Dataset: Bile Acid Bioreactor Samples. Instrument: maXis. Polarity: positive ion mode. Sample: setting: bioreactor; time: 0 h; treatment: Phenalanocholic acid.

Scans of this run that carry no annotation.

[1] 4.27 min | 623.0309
289.9421,63  290.9264,42  329.9582,40  331.9532,97  351.9588,64  353.9552,59  393.9718,240  395.9657,58  413.9790,108  415.9712,164  455.9881,206  457.9821,62  475.9933,195  477.9897,382  478.9895,53  540.0070,966  541.0103,140  558.0181,304  559.0236,42  623.0331,999

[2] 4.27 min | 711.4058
118.0869,31  197.1288,37  199.1083,84  227.1046,283  228.1066,78  229.1150,50  229.1529,67  242.1510,53  245.1117,45  247.1290,44  262.1136,29  344.1815,999  345.1858,135  346.1901,30  397.2386,32  427.2594,32  472.2392,59  496.3126,160  497.3188,71  583.3217,154  584.3253,44  585.3211,35

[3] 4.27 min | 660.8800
183.1512,58  197.1274,66  199.1056,120  227.1017,369  229.1553,109  242.1486,44  245.1123,150  247.1291,47  268.1944,49  296.1955,180  297.2044,47  326.1697,50  344.1817,999  345.1836,113  395.2664,121  396.2686,76  455.2021,44  556.3353,52  583.3210,137  584.3351,67  585.3320,44  603.2775,45

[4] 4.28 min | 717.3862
169.1343,70  227.1000,40  245.1138,999  246.1150,134  263.1346,33  310.1413,42  344.1899,89  381.2101,77  382.2151,39  409.2058,265  410.2130,63  455.2627,98  456.2683,42  480.2783,86  508.2784,308  509.2850,128  555.3268,34  583.3221,338  584.3285,88  607.3442,240  608.3471,92  682.3912,41

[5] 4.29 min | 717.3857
169.1311,57  244.1288,33  245.1127,999  246.1192,77  296.1976,30  310.1367,31  343.1835,32  381.2167,83  409.2088,225  410.2096,71  455.2578,50  472.2931,34  480.2847,101  508.2778,459  509.2792,127  555.3232,29  583.3239,233  584.3275,110  585.3339,33  607.3412,145  608.3429,67  682.3956,41

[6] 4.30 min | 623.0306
331.9544,72  351.9604,49  393.9702,130  395.9656,50  413.9760,126  415.9744,108  455.9871,136  457.9796,52  475.9938,186  477.9904,388  540.0056,735  541.0045,89  558.0157,295  559.0193,46  623.0323,999

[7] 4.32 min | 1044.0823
227.1023,19  245.1136,999  246.1159,109  247.1165,18  344.1819,19  356.1437,23  373.1724,82  374.1779,45  486.2582,21  535.3110,19  583.3297,70  584.3250,24  637.3543,22  765.4497,25  827.4249,258  828.4299,126  829.4271,49  830.4377,37  865.4864,17  897.9908,19  926.4926,31  927.4841,26

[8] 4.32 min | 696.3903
86.0947,39  200.1389,286  201.1399,81  228.1350,148  230.1136,61  242.1538,41  244.1292,34  245.1135,999  246.1179,158  314.1832,35  344.1913,50  427.2586,36  455.2671,88  472.2953,50  486.2704,52  554.3286,41  555.3275,47  583.3212,173  584.3236,89  622.0195,51  638.3477,49  682.3823,35

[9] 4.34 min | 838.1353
101.0685,23  181.0984,23  202.1203,20  230.1116,34  245.1141,999  246.1176,118  247.1222,22  342.1836,37  355.1532,22  356.1454,45  455.2628,33  555.3367,34  583.3177,162  584.3284,26  585.3550,32  635.3561,29  644.0074,21  653.3672,158  654.3594,60  654.4128,25  827.4510,43  828.4302,32

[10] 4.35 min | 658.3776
86.0949,59  101.0689,58  116.0723,49  197.1286,126  199.1403,47  227.1023,207  244.1325,68  245.1138,999  246.1181,147  296.1928,161  314.1807,58  342.1776,95  343.1774,46  344.1778,149  391.2164,49  396.2735,52  455.2531,130  474.2938,46  486.2926,55  522.3571,52  583.3280,224  584.3341,120

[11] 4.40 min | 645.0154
105.0612,209  141.1053,240  151.0482,247  155.0794,200  183.1494,262  227.1089,187  229.1587,593  230.1092,206  241.1609,253  247.1274,297  344.1838,999  360.1890,262  422.2480,197  455.2872,193  485.3030,237  583.3403,222  585.3260,200  643.3180,187  645.0135,253

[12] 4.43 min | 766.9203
169.1339,46  227.1026,200  229.1122,41  245.1122,94  310.1455,49  344.1838,999  345.1882,111  381.2109,79  409.2064,291  410.2049,127  455.2695,47  472.2509,44  480.2930,123  481.2852,66  508.2759,641  509.2796,253  583.3250,354  584.3330,96  607.3451,367  608.3495,150  609.3447,42  682.3916,54

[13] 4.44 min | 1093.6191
199.0968,47  214.1353,59  227.0961,55  245.1211,89  344.1804,999  345.1836,235  472.2479,134  475.2413,64  583.3268,47  764.4258,68  854.3766,47  865.4701,51  910.4858,46  926.4999,478  927.4979,180  928.4966,95

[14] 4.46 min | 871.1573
169.1438,66  199.1126,56  227.1032,80  245.1151,52  326.1704,69  342.1778,78  344.1780,999  345.1872,147  346.1926,56  395.2623,59  453.2379,64  455.2651,60  472.2397,163  583.3221,253  584.3310,114  586.3245,68  635.3619,63  636.3566,87  638.3552,59  653.3571,375  654.3755,102  682.3644,102

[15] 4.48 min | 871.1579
173.1254,38  227.0982,95  245.1223,65  247.1270,39  326.1652,42  344.1812,999  345.1759,44  346.1862,92  426.2312,43  453.2482,74  455.2620,45  472.2554,34  583.3268,178  584.3300,93  620.3448,40  635.3554,55  636.3287,50  637.3503,45  638.3375,45  653.3600,222  654.3726,153  682.3851,46

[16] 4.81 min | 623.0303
289.9434,71  291.9388,58  331.9549,93  333.9516,42  351.9589,65  373.9639,50  393.9716,188  395.9633,40  413.9777,146  415.9732,121  416.9603,42  455.9896,166  457.9854,59  475.9932,187  477.9906,388  478.9895,43  540.0070,999  541.0098,113  558.0178,334  623.0331,907

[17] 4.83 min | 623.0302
289.9467,42  291.9382,35  331.9558,84  351.9607,75  353.9576,54  373.9634,45  393.9715,207  413.9780,133  415.9717,121  455.9879,148  457.9852,45  475.9953,182  477.9887,364  540.0074,889  541.0101,107  558.0177,256  559.0193,37  623.0316,999

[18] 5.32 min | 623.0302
125.9931,40  289.9439,64  290.9305,46  291.9433,44  329.9592,45  331.9540,86  349.9669,43  351.9602,76  353.9560,70  373.9639,40  393.9719,142  413.9772,175  415.9706,186  455.9876,197  457.9823,43  475.9951,234  477.9887,395  478.9944,52  540.0061,999  541.0100,118  558.0162,359  623.0311,872

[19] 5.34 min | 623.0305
289.9427,51  331.9551,96  351.9591,74  373.9636,40  391.9745,38  393.9699,194  395.9673,43  413.9756,110  415.9725,119  455.9871,162  457.9895,50  475.9940,226  477.9892,372  540.0062,896  541.0054,136  558.0179,290  623.0323,999

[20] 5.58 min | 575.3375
120.0815,64  166.0867,321  167.0916,32  204.1013,44  213.1704,27  227.1467,32  248.1287,46  295.2458,29  319.2411,97  320.2445,54  337.2507,399  338.2550,116  413.2635,81  414.2749,29  502.3327,999  503.3358,421  504.3309,97  520.3417,351  521.3418,117  538.3566,169  539.3538,72  556.3628,109

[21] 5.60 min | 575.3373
120.0807,45  166.0881,209  167.0879,38  188.0680,32  209.1325,48  227.1774,42  248.1266,59  319.2392,96  337.2518,389  338.2545,79  413.2675,68  502.3338,999  503.3351,333  504.3401,69  520.3418,264  521.3447,130  522.3447,32  538.3484,71  539.3517,63  540.3541,37  556.3606,54  575.3345,30

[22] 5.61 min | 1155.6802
141.0537,67  155.0724,71  190.0920,39  191.0985,42  578.3508,76  595.3076,53  595.3365,55  596.3411,41  600.3249,999  601.3289,395  602.3428,43  874.0102,40  1151.6841,52  1152.6749,64  1155.6702,283

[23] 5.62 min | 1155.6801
99.0423,44  155.0685,40  166.0868,48  205.1036,70  331.1457,65  538.3522,51  578.3500,168  579.3498,79  580.3374,40  595.3106,51  596.3163,35  597.3004,44  600.3278,999  601.3340,296  602.3288,55  607.3004,41  952.4008,43  952.5104,41  1151.6700,35  1151.7179,110  1155.6879,237

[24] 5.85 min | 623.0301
125.9915,37  269.9378,43  287.9447,37  289.9432,58  329.9574,49  331.9511,102  351.9625,83  352.9460,45  353.9565,46  373.9636,37  393.9709,185  413.9770,123  415.9729,132  455.9864,206  457.9823,52  475.9945,200  477.9899,354  478.9887,36  540.0060,939  541.0081,93  558.0175,287  623.0318,999

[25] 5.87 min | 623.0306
125.9921,49  274.9314,37  289.9430,74  331.9542,65  333.9473,41  351.9607,103  353.9554,58  393.9700,191  395.9658,42  413.9767,109  415.9728,165  455.9893,170  475.9937,204  477.9894,389  478.9876,36  540.0064,950  541.0144,122  558.0146,334  559.0203,37  623.0322,999

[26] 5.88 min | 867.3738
136.0606,45  197.1265,52  453.1707,999  454.1720,295  455.1711,116  707.5652,47  867.3661,59

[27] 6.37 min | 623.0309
289.9448,57  290.9243,45  291.9381,67  331.9540,107  333.9491,54  351.9588,79  373.9624,78  393.9705,177  413.9762,179  415.9710,154  416.9606,43  455.9862,188  457.9763,40  475.9929,210  477.9906,361  496.0034,41  540.0054,976  541.0074,124  558.0148,283  623.0317,999

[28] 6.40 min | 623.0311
204.9771,50  269.9363,37  289.9416,64  290.9280,42  291.9383,48  331.9527,150  351.9605,99  353.9576,74  373.9661,44  393.9707,176  413.9735,169  415.9731,164  416.9628,39  455.9862,165  457.9816,61  475.9937,236  477.9900,419  540.0070,999  541.0095,128  558.0167,388  559.0197,36  623.0324,937

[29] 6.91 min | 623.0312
289.9422,72  311.9484,48  329.9554,51  331.9553,129  351.9594,85  353.9604,54  354.9441,44  373.9651,51  393.9717,198  395.9674,49  413.9777,133  415.9717,160  455.9877,194  457.9825,51  475.9933,226  477.9909,425  478.9872,50  540.0060,999  541.0127,121  558.0179,379  559.0229,62  623.0317,943

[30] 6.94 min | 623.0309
125.9919,44  287.9510,46  289.9424,78  331.9551,136  351.9613,56  353.9562,45  393.9710,230  395.9650,63  411.9861,49  413.9764,152  415.9697,150  455.9891,240  457.9814,76  475.9960,196  477.9913,439  478.9880,67  540.0067,999  541.0075,128  542.0049,37  558.0180,357  559.0172,49  623.0323,970

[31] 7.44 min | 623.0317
245.9380,50  274.9304,53  289.9427,60  290.9293,43  291.9386,43  331.9516,101  351.9590,93  353.9592,43  354.9397,54  373.9685,54  393.9728,211  413.9738,139  415.9738,101  455.9893,175  457.9826,60  475.9939,248  477.9891,443  478.9875,45  540.0071,852  541.0097,84  558.0168,315  623.0329,999

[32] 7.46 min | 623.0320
289.9451,99  329.9599,42  331.9537,133  333.9415,41  351.9589,83  353.9574,61  373.9681,40  393.9716,251  395.9616,46  411.9877,62  413.9791,88  415.9745,144  455.9890,120  457.9827,39  475.9934,244  477.9907,369  478.9881,61  540.0060,999  541.0140,92  558.0155,334  559.0197,45  623.0317,894

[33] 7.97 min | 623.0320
248.9843,52  289.9442,96  290.9276,45  291.9415,73  309.9553,46  329.9602,44  331.9557,129  351.9605,114  393.9718,210  395.9767,56  413.9776,145  415.9771,120  416.9744,48  455.9858,169  457.9837,96  475.9972,232  477.9918,422  478.9846,59  540.0078,999  541.0047,153  558.0181,301  623.0336,987

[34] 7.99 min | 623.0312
125.9933,41  289.9439,46  331.9531,103  333.9475,47  351.9667,76  353.9586,42  393.9701,218  395.9664,38  411.9828,37  413.9807,147  415.9730,166  455.9892,125  457.9837,56  475.9982,180  477.9901,432  478.9876,63  540.0054,895  541.0117,142  558.0173,313  559.0190,45  623.0303,999

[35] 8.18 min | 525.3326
83.0839,20  89.0563,22  111.1121,26  133.0876,87  147.0035,24  149.1314,23  176.0666,27  199.0581,21  239.2375,47  247.0479,21  283.1733,24  283.2642,999  284.2672,127  333.1923,29  334.8390,25  351.2455,21  377.2146,28  525.3323,941

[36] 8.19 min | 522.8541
89.0611,101  169.0517,49  191.1375,42  197.0678,42  210.1201,57  210.9931,46  221.2250,42  283.2621,999  284.2660,230  324.1542,47  405.2121,67  520.1562,41

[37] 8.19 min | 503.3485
89.0617,71  124.1107,49  133.0855,257  177.1111,41  195.1326,68  221.1424,42  283.2617,999  284.2667,71  285.2611,98  312.1613,47

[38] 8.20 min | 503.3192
87.0432,58  89.0607,46  109.1018,39  133.0852,110  141.0932,36  144.0797,34  177.1102,88  178.1063,50  272.1462,41  283.2638,999  284.2724,118  285.2719,46  389.1978,33  465.7830,38  503.3208,745

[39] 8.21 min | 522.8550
133.0934,77  210.1151,57  283.1713,64  283.2636,999  284.2657,181  285.2607,55  520.2721,58

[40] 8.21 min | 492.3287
89.0577,55  93.0717,52  173.0773,40  183.0657,45  273.9106,48  283.2622,999  284.2637,160  377.2102,89  457.3144,41  485.3079,55

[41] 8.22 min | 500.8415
89.0597,55  133.0840,44  137.1397,48  177.1125,69  178.1674,35  243.0324,50  250.1185,38  273.2526,36  283.2630,999  284.2645,253  377.2161,52  498.2790,45  498.3117,52  499.2958,50

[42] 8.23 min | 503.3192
89.0596,13  109.1007,7  133.0845,8  134.0961,7  152.1513,6  155.1454,7  177.1102,9  210.1220,8  221.1328,8  239.2353,10  246.9165,7  283.2630,373  284.2682,100  285.2672,12  377.2102,6  434.2300,7  474.2866,6  481.2547,10  501.3761,16  503.3198,999

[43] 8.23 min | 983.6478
159.1098,26  283.2638,56  284.2714,27  286.2756,35  498.9353,24  684.8433,29  735.4667,27  983.6482,999

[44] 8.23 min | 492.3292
123.0824,54  133.0805,34  134.0880,35  190.9872,44  227.1376,36  283.1631,48  283.2623,999  284.2652,236  285.2661,67

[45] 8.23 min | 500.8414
82.0759,52  133.0853,95  148.0570,51  228.1760,60  240.2384,44  283.2643,999  284.2648,336  285.2658,70  308.9807,44  329.2238,47  485.3164,41  499.2986,43

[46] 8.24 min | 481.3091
133.0838,244  134.0957,41  174.0567,43  195.1277,41  218.9216,62  239.2393,41  283.2231,41  283.2610,999  284.2646,226  285.2643,46  423.2822,36  481.3087,294

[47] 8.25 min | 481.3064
87.0434,11  89.0584,26  95.0794,11  97.1032,12  109.0307,11  133.0830,29  166.0887,16  221.1446,9  239.2480,12  283.2626,491  284.2629,114  285.2682,12  353.2719,9  354.2716,9  422.8420,10  469.3120,10  479.2216,11  479.3086,9  481.3052,999

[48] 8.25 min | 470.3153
221.1369,32  283.2626,999  284.2639,221  285.2678,46  333.1905,40  353.2785,25  378.2358,32

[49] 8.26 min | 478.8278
133.0863,54  218.0926,37  221.1314,33  283.2629,999  284.2628,69  285.2710,31  364.1876,32  377.2045,32  477.2970,36

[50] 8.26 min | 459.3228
89.0626,100  95.0839,80  133.0845,102  177.1131,61  282.7411,47  283.2259,58  283.2655,999  284.2637,214  285.2746,85  337.2766,50  457.3416,78

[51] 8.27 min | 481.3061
89.0590,16  95.0844,10  133.0832,12  177.1105,22  239.2414,11  283.2635,228  284.2269,12  284.2652,64  285.2718,16  353.2716,8  465.2282,8  472.3388,8  478.8058,8  481.3072,999

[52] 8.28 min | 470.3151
83.0889,54  95.0872,59  165.0878,76  218.1012,55  254.1564,50  283.2646,999  284.2573,73  333.1831,100  377.2182,66  385.2122,52  422.2521,62

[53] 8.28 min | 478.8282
133.0859,53  217.1078,38  283.2629,999  284.2700,176  285.2684,60  333.1897,43  364.1674,80  377.2136,44

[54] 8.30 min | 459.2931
109.1045,27  133.0849,63  153.0687,30  182.9614,40  283.2649,619  284.2662,192  457.3537,89  459.2968,999

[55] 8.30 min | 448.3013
95.0849,83  137.1402,56  232.1322,36  283.2616,999  284.2618,105  285.2704,93  333.1916,38

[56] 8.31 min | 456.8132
80.0576,67  149.1341,76  175.0932,83  177.1141,96  240.2424,68  283.2650,999  284.2720,202

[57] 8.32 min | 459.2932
89.0542,65  115.0750,70  133.0852,143  162.9076,64  224.1222,70  283.2605,999  284.2679,351  321.8452,74  343.2256,62  457.3567,65  459.2968,978

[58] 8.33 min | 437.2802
89.0529,103  133.0854,118  219.1161,119  259.2463,161  283.2639,999  284.2661,366  357.9716,124  437.2821,410

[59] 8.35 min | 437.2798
89.0596,80  259.2292,86  283.2647,999  284.2635,443  437.2770,300

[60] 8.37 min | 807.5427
284.2661,6  807.5436,999
